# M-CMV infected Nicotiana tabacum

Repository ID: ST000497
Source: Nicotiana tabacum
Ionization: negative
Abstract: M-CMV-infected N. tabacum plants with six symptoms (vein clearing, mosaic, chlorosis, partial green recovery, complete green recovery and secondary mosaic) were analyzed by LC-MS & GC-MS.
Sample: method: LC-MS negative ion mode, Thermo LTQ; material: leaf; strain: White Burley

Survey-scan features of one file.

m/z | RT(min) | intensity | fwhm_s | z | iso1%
463.4 | 5.66 | 1.3e4 | 2 | 1 | 29
398.0 | 5.66 | 7.7e3 | 7 | - | -
854.6 | 5.66 | 7.6e3 | 13 | - | -
445.5 | 5.67 | 7.7e4 | 52 | 1 | 38
336.5 | 5.67 | 4.3e4 | 4 | 1 | 25
485.5 | 5.67 | 2.8e4 | 2 | 1 | 32
839.7 | 5.67 | 2.2e4 | 4 | 1 | 54
411.9 | 5.67 | 1.8e4 | 4 | 1 | 23
379.8 | 5.67 | 8.2e3 | 4 | - | -
405.5 | 5.67 | 7.6e3 | 22 | - | -
811.8 | 5.67 | 6.0e3 | 12 | - | -
295.5 | 5.68 | 5.8e3 | 2 | - | -
752.7 | 5.68 | 5.6e3 | 13 | - | -
371.3 | 5.68 | 1.2e4 | 2 | - | -
594.1 | 5.69 | 2.0e4 | 1 | 1 | 32
561.7 | 5.69 | 8.7e3 | 44 | - | -
314.6 | 5.69 | 5.6e3 | 3 | - | -
499.5 | 5.70 | 5.5e4 | 2 | 1 | 36
409.4 | 5.70 | 6.8e3 | 5 | - | -
511.5 | 5.71 | 7.3e3 | 3 | 1 | 36
599.3 | 5.72 | 1.0e4 | 5 | - | -
743.1 | 5.72 | 9.9e3 | 4 | - | -
743.6 | 5.72 | 4.2e4 | 6 | 1 | 47
711.0 | 5.73 | 3.3e4 | 2 | 1 | 38
855.4 | 5.73 | 2.6e4 | 7 | - | -
791.7 | 5.73 | 1.6e4 | 10 | 1 | 54
840.1 | 5.73 | 1.0e4 | 9 | - | -
779.5 | 5.73 | 8.9e3 | 13 | - | -
673.6 | 5.73 | 7.7e3 | 19 | - | -
667.6 | 5.73 | 7.4e3 | 2 | - | -
696.9 | 5.73 | 7.1e3 | 2 | - | -
854.3 | 5.73 | 5.9e3 | 13 | - | -
515.4 | 5.73 | 5.6e3 | 2 | - | -
955.0 | 5.74 | 2.6e4 | 2 | 1 | 63
836.3 | 5.74 | 2.5e4 | 12 | - | -
954.1 | 5.74 | 1.8e4 | 2 | - | -
790.7 | 5.74 | 1.5e4 | 40 | - | -
525.5 | 5.74 | 1.2e4 | 2 | 1 | 32
722.6 | 5.74 | 8.2e3 | 3 | - | -
651.6 | 5.74 | 7.9e3 | 3 | - | -
659.0 | 5.74 | 7.1e3 | 17 | - | -
721.7 | 5.74 | 5.9e3 | 3 | - | -
653.5 | 5.74 | 5.3e3 | 3 | - | -
318.6 | 5.74 | 5.2e6 | 2 | 1 | 17
317.8 | 5.74 | 1.8e6 | 2 | - | -
637.6 | 5.74 | 5.0e5 | 2 | 1 | 30
636.5 | 5.74 | 2.5e5 | 2 | - | -
316.9 | 5.74 | 2.2e5 | 2 | - | -
634.8 | 5.74 | 2.0e4 | 2 | - | -
664.4 | 5.74 | 1.9e4 | 2 | 1 | 57
764.6 | 5.74 | 1.6e4 | 3 | 1 | 62
779.0 | 5.74 | 8.8e3 | 5 | - | -
762.8 | 5.74 | 6.4e3 | 3 | - | -
675.7 | 5.74 | 5.4e3 | 3 | - | -
635.6 | 5.75 | 5.8e4 | 2 | - | -
364.3 | 5.75 | 3.8e4 | 2 | 1 | 32
184.1 | 5.75 | 1.8e4 | 104 | - | -
663.5 | 5.75 | 8.3e3 | 2 | - | -
416.5 | 5.75 | 7.9e3 | 2 | - | -
723.6 | 5.75 | 7.4e3 | 3 | 1 | 52
634.5 | 5.75 | 6.8e3 | 4 | - | -
315.7 | 5.76 | 2.3e4 | 3 | - | -
580.2 | 5.76 | 1.1e4 | 2 | 1 | 38
763.8 | 5.76 | 8.2e3 | 3 | - | -
837.4 | 5.76 | 7.3e3 | 13 | - | -
834.1 | 5.77 | 1.7e5 | 23 | 1 | 37
452.4 | 5.77 | 2.6e4 | 2 | 1 | 30
594.1 | 5.77 | 2.0e4 | 2 | - | -
352.4 | 5.77 | 7.1e3 | 2 | - | -
829.6 | 5.77 | 6.5e3 | 5 | - | -
157.2 | 5.77 | 6.5e3 | 3 | - | -
841.1 | 5.77 | 6.3e3 | 3 | - | -
283.4 | 5.79 | 1.5e6 | 2 | 1 | 19
567.1 | 5.79 | 3.6e4 | 2 | 1 | 33
804.7 | 5.79 | 1.5e4 | 4 | - | -
329.2 | 5.79 | 1.1e4 | 3 | - | -
729.5 | 5.79 | 5.9e3 | 4 | - | -
641.6 | 5.80 | 7.5e3 | 5 | 1 | 42
350.5 | 5.80 | 6.8e3 | 2 | - | -
277.4 | 5.80 | 5.8e3 | 2 | - | -
882.1 | 5.81 | 7.6e3 | 19 | - | -
653.7 | 5.81 | 7.2e3 | 3 | - | -
423.5 | 5.81 | 6.0e3 | 5 | - | -
227.2 | 5.82 | 2.7e4 | 2 | 1 | 17
659.7 | 5.82 | 2.5e4 | 4 | 1 | 46
759.7 | 5.82 | 2.2e4 | 51 | - | -
301.1 | 5.82 | 1.6e4 | 1 | - | -
868.2 | 5.83 | 1.0e4 | 11 | - | -
773.7 | 5.83 | 5.9e3 | 15 | - | -
309.5 | 5.83 | 1.1e4 | 2 | 1 | 26
869.6 | 5.84 | 1.3e4 | 34 | - | -
353.3 | 5.84 | 6.4e3 | 6 | - | -
791.6 | 5.85 | 1.4e4 | 17 | - | -
400.9 | 5.85 | 2.8e5 | 3 | 1 | 24
357.1 | 5.85 | 1.9e5 | 3 | 1 | 19
90.9 | 5.85 | 5.4e4 | 3 | - | -
400.2 | 5.85 | 4.8e4 | 3 | - | -
135.0 | 5.85 | 4.3e4 | 4 | 1 | 6
373.4 | 5.85 | 2.4e4 | 2 | 1 | 36
805.3 | 5.85 | 2.3e4 | 14 | 1 | 48
